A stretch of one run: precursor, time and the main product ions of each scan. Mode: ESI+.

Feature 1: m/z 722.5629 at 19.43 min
MZ,Abundance
184.014,100.0
185.039,30.1
186.028,12.6
598.543,9.5
705.490,2.4

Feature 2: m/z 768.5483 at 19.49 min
MZ,Abundance
146.982,100.0
184.074,61.2
585.488,59.7
563.506,42.7
709.480,24.0
768.558,12.0
185.078,4.2
627.529,4.0

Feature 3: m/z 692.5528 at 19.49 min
MZ,Abundance
184.074,100.0
185.078,23.3
692.559,13.0
186.079,11.8
104.107,2.4

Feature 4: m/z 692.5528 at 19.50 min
MZ,Abundance
184.054,100.0
185.054,29.8
186.060,12.8
451.330,5.2
452.472,2.7

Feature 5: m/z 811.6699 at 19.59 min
MZ,Abundance
753.729,100.0
184.067,41.7
184.996,16.7
794.745,9.3
714.721,8.8
752.673,7.2
528.358,6.3
186.088,5.4
751.595,4.8
725.625,4.8
506.412,4.4
604.671,4.3
754.447,4.2
724.734,3.7
605.597,3.3
769.824,3.1
793.963,3.0
626.745,2.9
208.165,2.7
691.775,2.2
627.669,2.2
767.645,2.2

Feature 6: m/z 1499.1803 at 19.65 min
MZ,Abundance
746.660,100.0
753.736,93.9
760.702,15.4
767.775,14.1
752.941,10.7
936.723,6.1
929.709,6.1
747.731,4.6
1440.376,4.1

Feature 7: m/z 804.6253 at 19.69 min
MZ,Abundance
184.074,100.0
619.568,24.8
605.553,13.2
663.538,10.5
95.086,5.3
788.292,5.1
413.302,3.4
636.418,3.4
688.388,3.3
758.349,3.1
308.823,3.1
311.790,3.0
362.272,3.0
287.027,3.0
403.683,2.9
158.153,2.8
190.891,2.7
161.123,2.7
156.865,2.6

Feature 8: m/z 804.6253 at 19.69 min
MZ,Abundance
619.586,100.0
746.630,72.6
605.612,61.2
663.583,31.9
745.549,6.5
184.063,6.4
631.749,3.5

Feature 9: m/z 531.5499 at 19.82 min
MZ,Abundance
271.314,100.0
289.325,19.8
259.315,12.5
105.001,5.1
513.541,2.5
184.076,2.4

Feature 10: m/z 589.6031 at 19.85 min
MZ,Abundance
531.463,100.0
513.725,87.0
251.149,65.5
327.212,13.4
479.531,11.6
219.244,10.8
232.947,9.6
261.260,9.4
339.361,6.2
279.295,5.7
421.028,4.6
153.171,3.3
307.342,2.8
381.452,2.6
485.277,2.6
532.492,2.4
169.145,2.1

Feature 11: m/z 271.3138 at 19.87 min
MZ,Abundance
82.081,100.0
136.095,23.1
213.176,22.8
124.059,21.7
93.025,18.2
95.894,16.5
178.189,15.5
186.178,11.9
165.210,11.0
81.112,6.6
110.128,6.6
149.192,5.7
242.290,5.5
121.122,5.4
210.168,2.6

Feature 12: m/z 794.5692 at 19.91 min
MZ,Abundance
735.891,100.0
184.075,11.4
611.605,10.7
735.188,5.9
185.074,2.0

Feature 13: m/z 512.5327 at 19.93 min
MZ,Abundance
270.308,100.0
512.535,40.8
288.319,33.0
289.324,30.2
271.315,12.0
258.307,9.7
242.250,7.8
495.528,4.9
218.945,3.7
370.089,3.6
324.025,3.4
288.769,3.3
271.893,3.2
504.528,3.2
259.312,3.2
372.399,3.2
269.929,3.2
136.851,3.2
445.162,3.1
111.006,2.7

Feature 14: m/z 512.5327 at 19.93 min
MZ,Abundance
495.652,100.0
493.758,34.7
483.706,14.7
481.742,11.9
496.477,4.2
453.360,4.0
135.138,4.0
283.322,3.4
284.324,2.6
121.148,2.4
452.513,2.4

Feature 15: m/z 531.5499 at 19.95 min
MZ,Abundance
271.314,100.0
289.324,27.5
259.314,11.8
494.916,5.0
199.901,4.1
297.763,3.5
352.274,3.4
103.853,3.3
99.996,3.3
221.920,3.2
310.288,3.2
224.856,3.2
192.979,3.2
281.945,3.1
218.165,3.0

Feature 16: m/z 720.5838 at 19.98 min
MZ,Abundance
184.074,100.0
185.078,25.4
186.079,10.0
184.099,2.2

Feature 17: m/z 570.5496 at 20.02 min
MZ,Abundance
272.277,100.0
225.154,49.1
254.255,19.4
496.559,13.3
328.318,11.1
135.037,10.2
149.108,6.7
121.125,6.5
123.037,5.7
271.313,4.8
137.154,3.5
207.196,3.4
163.203,2.9
153.069,2.9
125.152,2.7
151.171,2.6
514.591,2.4
144.168,2.1

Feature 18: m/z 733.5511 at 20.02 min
MZ,Abundance
164.009,100.0
570.550,78.6
592.532,78.0
120.967,48.2
690.509,22.0
184.074,14.0
448.283,7.4
733.552,6.9
145.998,5.2
401.207,3.3
272.298,3.1
610.543,2.8
225.222,2.6
419.218,2.5
185.078,2.1

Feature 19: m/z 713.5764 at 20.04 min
MZ,Abundance
572.557,100.0
571.552,13.6
570.545,12.7
606.551,3.5
448.221,3.0
224.001,2.5
225.223,2.4
169.905,2.3
587.836,2.3
184.070,2.2
412.051,2.2
423.861,2.2
432.873,2.2
677.844,2.1
235.246,2.1
210.872,2.1
92.915,2.1

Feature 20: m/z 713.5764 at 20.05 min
MZ,Abundance
572.639,100.0
571.691,14.5
570.634,11.1

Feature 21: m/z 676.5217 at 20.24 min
MZ,Abundance
312.263,100.0
311.259,65.5
313.266,60.9
535.511,13.0
365.266,12.8
366.269,9.1
364.263,7.6
267.289,6.3
266.285,6.1
95.086,5.1
97.102,3.9
238.226,3.8
268.292,3.3
124.938,3.2
237.223,3.2
111.118,2.9
121.102,2.8
369.244,2.7
109.102,2.5
219.211,2.3

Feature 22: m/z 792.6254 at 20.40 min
MZ,Abundance
651.582,100.0
607.574,56.8
734.633,50.5
184.026,28.2
733.605,25.1
606.636,12.2
605.686,8.6
774.620,8.3
749.540,6.5
732.370,5.4
650.605,4.6
652.508,2.3
748.632,2.3

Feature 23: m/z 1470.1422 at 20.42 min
MZ,Abundance
735.597,100.0
734.598,74.6
736.590,49.8
749.619,16.6
748.575,8.9
750.611,8.0
918.660,6.3
1411.230,5.3
917.773,4.2
919.688,3.7

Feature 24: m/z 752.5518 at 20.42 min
MZ,Abundance
365.364,100.0
364.385,73.2
734.658,66.0
366.340,52.1
388.360,50.7
389.410,41.5
391.349,40.2
709.543,29.1
390.373,26.4
392.322,25.1
387.402,24.0
611.691,15.9
693.614,11.2
361.393,11.2
362.447,10.9
733.778,7.1

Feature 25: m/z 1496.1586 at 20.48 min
MZ,Abundance
761.664,100.0
735.673,93.1
760.688,68.6
734.706,59.5
762.656,48.1
736.665,37.7
775.664,16.4
749.673,13.2
748.636,9.7
776.689,9.5
1437.325,8.2
774.650,7.8
918.790,7.2
734.056,6.9
944.739,5.9
1436.310,4.6
750.667,4.3
945.772,3.7
917.686,3.6
943.759,3.4
919.811,2.4

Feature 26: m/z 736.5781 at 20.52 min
MZ,Abundance
184.074,100.0
185.078,26.3
186.079,11.9

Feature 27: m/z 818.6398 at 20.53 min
MZ,Abundance
184.048,100.0
760.781,61.1
578.492,16.7
760.028,6.6
677.716,6.1
633.639,5.6
480.286,3.0

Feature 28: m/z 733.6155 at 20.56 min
MZ,Abundance
184.037,100.0
185.092,24.0
186.153,14.4
715.747,5.5

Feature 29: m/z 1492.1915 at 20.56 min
MZ,Abundance
943.670,100.0
760.588,84.9
944.679,83.7
761.576,66.0
731.592,58.3
732.709,52.0
774.615,12.6
775.615,7.1
745.626,4.9
730.380,3.8
746.669,3.5
942.197,2.9
762.601,2.4

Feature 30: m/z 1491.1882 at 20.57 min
MZ,Abundance
943.779,100.0
760.669,99.1
731.692,61.5
943.042,20.7
774.692,11.8
730.774,11.1
745.753,4.3
761.716,3.8
713.786,3.0
914.691,2.5

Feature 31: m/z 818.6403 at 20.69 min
MZ,Abundance
760.594,100.0
633.609,47.2
184.101,11.1
677.656,10.8
761.291,4.2
552.623,2.1

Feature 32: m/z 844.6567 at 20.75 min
MZ,Abundance
659.647,100.0
786.630,51.6
184.041,12.3
703.694,2.7
660.314,2.2
578.494,2.1

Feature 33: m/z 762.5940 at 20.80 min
MZ,Abundance
184.069,100.0
185.074,23.7
378.329,14.5
385.421,6.4
186.147,6.4
744.707,2.8

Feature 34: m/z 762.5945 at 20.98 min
MZ,Abundance
184.048,100.0
185.051,23.4
506.288,9.8
186.008,6.4
719.555,4.9
718.531,3.8
480.276,3.4
441.229,3.3

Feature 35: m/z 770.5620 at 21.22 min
MZ,Abundance
629.641,100.0
184.066,23.7
628.739,20.7
627.647,8.1
726.648,2.6
711.506,2.3

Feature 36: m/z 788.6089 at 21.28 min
MZ,Abundance
184.074,100.0
185.078,18.6
186.079,5.1

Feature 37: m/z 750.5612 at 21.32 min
MZ,Abundance
184.074,100.0
185.078,22.9
186.079,9.5
146.982,2.2

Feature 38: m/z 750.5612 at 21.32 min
MZ,Abundance
184.075,100.0
706.439,21.1
185.073,18.1
626.591,15.7
707.584,12.9
186.106,9.4
625.549,6.9
663.648,5.8
608.656,5.1
364.274,4.3
392.483,3.2
390.250,2.8
662.698,2.5
732.639,2.3
359.293,2.2
386.314,2.1
387.353,2.1

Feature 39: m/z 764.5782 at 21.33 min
MZ,Abundance
378.339,100.0
387.358,59.4
746.617,16.0
404.358,13.7
361.367,4.1
378.975,2.8
663.728,2.1

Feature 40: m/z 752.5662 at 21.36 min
MZ,Abundance
390.351,100.0
611.617,50.3
364.326,42.9
363.334,36.4
389.406,23.5
734.615,21.2
709.663,3.8
693.604,3.4
184.162,2.7
708.587,2.4

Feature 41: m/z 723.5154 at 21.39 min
MZ,Abundance
625.519,100.0
184.074,71.1
603.537,69.5
146.982,62.1
185.078,39.7
186.078,39.1
599.503,33.2
120.967,27.6
577.528,14.9
187.082,14.1
608.401,9.6
188.084,8.3
263.208,7.3
265.255,7.0
527.653,5.1
132.000,4.7
135.118,4.6
366.102,4.6
627.136,4.5
155.093,4.2
100.090,4.2
197.238,4.1

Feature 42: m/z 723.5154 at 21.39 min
MZ,Abundance
625.633,100.0
599.562,62.4
664.616,40.7
706.562,25.2
603.735,14.9
186.097,14.2
184.166,13.6
663.846,12.9
577.640,6.7
680.559,4.7
705.472,4.0
185.150,3.9
679.686,3.8

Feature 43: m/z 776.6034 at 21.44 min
MZ,Abundance
184.034,100.0
185.017,22.4
392.357,17.2
186.059,7.0
733.499,6.0
385.355,4.6
758.738,3.4

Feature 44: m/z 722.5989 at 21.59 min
MZ,Abundance
184.074,100.0
185.078,26.3
186.079,10.5

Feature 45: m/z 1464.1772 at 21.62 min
MZ,Abundance
720.611,100.0
744.624,67.1
758.585,11.9
734.631,10.6
927.713,9.4
743.913,7.9
720.010,7.8
1405.131,4.5
903.777,3.9
718.792,3.0
721.280,2.0

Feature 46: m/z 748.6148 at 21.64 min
MZ,Abundance
184.045,100.0
705.505,57.9
185.026,28.1
607.542,9.2
186.026,8.7
386.271,4.2
625.613,2.7
483.414,2.4

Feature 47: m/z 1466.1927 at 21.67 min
MZ,Abundance
720.651,100.0
746.695,96.2
760.838,14.7
734.708,13.4
745.842,8.6
903.692,8.3
929.834,7.6
721.790,5.6
1407.331,5.4
747.414,3.6
744.737,2.8
722.787,2.7
760.029,2.5
1406.679,2.1
928.762,2.0

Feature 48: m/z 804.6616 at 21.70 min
MZ,Abundance
745.496,100.0
663.642,74.7
761.637,66.1
619.680,63.3
419.293,45.0
418.414,31.2
420.337,29.9
605.489,18.7
786.570,18.6
386.309,16.3
746.528,13.8
385.342,9.3
184.033,9.1
761.006,8.8
387.374,6.1
762.575,6.1
464.458,5.3
167.967,5.2
185.078,5.0
465.335,4.8
774.253,4.2
321.340,3.2

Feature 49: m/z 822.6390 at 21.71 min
MZ,Abundance
184.027,100.0
763.495,64.3
639.560,12.5
681.629,4.9
185.017,4.7
680.628,3.0
553.424,2.5

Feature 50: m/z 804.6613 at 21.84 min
MZ,Abundance
390.295,100.0
415.333,55.7
786.676,12.8
663.691,8.0
292.282,3.1
619.675,3.1
523.472,2.5
605.639,2.3

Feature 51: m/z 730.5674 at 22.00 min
MZ,Abundance
391.303,100.0
390.312,64.1
392.272,63.2
712.603,32.8
340.337,27.6
341.322,17.0
339.302,13.6
711.696,3.0
392.892,2.3

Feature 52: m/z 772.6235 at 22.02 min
MZ,Abundance
184.055,100.0
631.598,13.3
630.620,3.2

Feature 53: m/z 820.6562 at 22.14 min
MZ,Abundance
762.744,100.0
761.630,61.1
635.663,31.7
760.734,24.7
184.032,15.4
679.577,10.1
777.481,7.7
634.564,7.4
633.617,4.1
802.672,3.2
506.404,3.1
759.935,2.4
678.623,2.3
680.274,2.2

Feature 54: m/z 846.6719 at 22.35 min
MZ,Abundance
661.641,100.0
705.571,19.4
788.709,17.9
788.067,4.6
786.674,3.2
662.254,3.0

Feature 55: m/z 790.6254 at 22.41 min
MZ,Abundance
184.058,100.0
185.060,18.5
186.167,4.2
746.689,4.1
506.495,3.4
747.651,3.2

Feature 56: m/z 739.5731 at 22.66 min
MZ,Abundance
695.622,100.0
696.612,76.7
558.664,45.2
264.311,40.5
559.652,27.7
576.656,17.0
577.663,14.9
400.357,11.6
265.308,10.5
561.664,6.5
560.672,6.5
615.670,4.2
164.098,4.1
694.677,3.7
483.416,3.7

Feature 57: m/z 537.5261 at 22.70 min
MZ,Abundance
281.316,100.0
297.362,30.7
263.309,18.2
519.575,15.8
282.344,13.6
141.121,12.1
520.266,11.6
169.152,10.4
99.055,10.3
127.083,10.3
183.200,5.2
280.320,4.4
504.210,4.0
477.420,3.1
223.940,2.9

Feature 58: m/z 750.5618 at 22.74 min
MZ,Abundance
184.074,100.0
185.078,25.2
707.501,10.4
186.078,9.7
164.009,9.4
120.966,6.1
609.520,4.2
146.982,3.6
587.543,3.1
626.585,2.8
439.223,2.6

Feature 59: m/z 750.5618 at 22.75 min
MZ,Abundance
707.529,100.0
184.007,95.4
626.605,29.7
625.665,21.5
185.038,20.0
609.569,15.7
663.462,9.7
364.238,7.4
186.095,6.4
604.580,5.9
732.499,5.3
603.716,4.2
414.294,3.6
708.230,3.2
692.665,3.1
627.644,2.8
390.257,2.5
587.650,2.4
386.261,2.4
164.002,2.3
387.442,2.2
608.700,2.2

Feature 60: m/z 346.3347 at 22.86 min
MZ,Abundance
135.099,100.0
121.085,62.9
271.299,59.2
149.137,47.0
97.121,38.8
111.105,35.0
95.109,33.4
99.134,22.2
158.192,21.3
123.143,20.9
112.140,16.2
150.198,13.6
290.320,13.5
122.034,13.4
126.127,13.1
139.170,12.5
157.099,11.8
252.317,9.9
197.238,8.3
177.218,7.9
187.230,7.8
167.210,7.2

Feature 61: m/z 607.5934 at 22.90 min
MZ,Abundance
495.268,100.0
551.331,64.6
439.207,10.6
550.478,4.3
259.230,4.1
542.641,3.4
220.026,3.2
390.097,2.9
451.329,2.8
430.057,2.6

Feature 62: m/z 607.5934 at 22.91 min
MZ,Abundance
551.373,100.0
572.666,38.7
590.649,38.5
300.342,14.8
495.356,13.6
299.326,11.0
348.407,10.7
589.673,8.6
571.816,3.8
588.785,3.0
549.747,2.5
570.688,2.5

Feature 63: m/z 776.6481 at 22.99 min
MZ,Abundance
184.074,100.0
185.078,20.4
733.518,10.6
186.079,6.8
164.009,4.7
635.540,3.9

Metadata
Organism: Homo sapiens
MS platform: LTQ Orbitrap Velos
Material: cells
Time: 48 h
Treatment: viral protein NSP6 plasmid
Strain: HEK293T
Project: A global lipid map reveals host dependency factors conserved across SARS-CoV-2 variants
